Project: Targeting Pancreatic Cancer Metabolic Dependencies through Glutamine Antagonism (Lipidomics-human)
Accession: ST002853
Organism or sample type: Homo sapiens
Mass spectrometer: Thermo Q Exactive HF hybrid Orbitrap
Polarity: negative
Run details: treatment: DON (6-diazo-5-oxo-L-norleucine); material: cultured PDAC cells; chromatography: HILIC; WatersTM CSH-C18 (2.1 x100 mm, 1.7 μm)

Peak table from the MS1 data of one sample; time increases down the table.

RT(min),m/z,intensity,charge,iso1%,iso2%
2.20,94.9628,3.2e4,-,-,-
2.20,91.0054,2.5e4,-,-,-
2.20,112.9843,2.0e4,-,-,-
2.22,154.9466,6.1e4,-,-,-
2.22,107.9328,3.3e4,-,-,-
2.22,121.5168,2.0e4,-,-,-
2.24,114.9353,7.1e4,-,-,-
2.24,170.9963,2.7e4,-,-,-
2.26,105.9348,9.2e4,-,-,-
2.26,94.9963,3.1e4,-,-,-
2.26,121.0283,2.3e4,-,-,-
2.29,125.8987,4.6e4,-,-,-
2.33,94.9624,3.0e4,-,-,-
2.33,91.0051,2.5e4,-,-,-
2.35,106.0589,8.2e4,-,-,-
2.35,189.0772,4.2e4,-,-,-
2.35,819.5166,3.8e4,1,78,-
2.35,161.0821,3.4e4,-,-,-
2.35,132.8663,3.4e4,-,-,-
2.35,465.3022,2.3e4,-,-,-
2.35,158.0709,2.2e4,-,-,-
2.38,121.5176,1.2e5,-,-,-
2.38,883.5308,9.8e4,1,57,-
2.38,77.7457,9.3e4,-,-,-
2.38,788.5407,5.6e4,1,32,-
2.38,889.5767,5.4e4,1,71,-
2.38,125.8988,4.2e4,-,-,-
2.38,859.5292,3.3e4,1,45,-
2.38,765.5272,3.1e4,-,-,-
2.38,68.0128,2.5e4,-,-,-
2.38,797.5317,2.4e4,-,-,-
2.41,760.5095,9.3e4,1,54,-
2.41,121.4516,8.5e4,-,-,-
2.41,697.2883,8.4e4,1,30,-
2.41,807.4990,6.3e4,-,-,-
2.41,822.5738,6.2e4,-,-,-
2.41,653.2991,5.8e4,1,41,-
2.41,771.5156,5.3e4,-,-,-
2.41,719.4838,4.9e4,1,51,-
2.41,365.3412,4.4e4,-,-,-
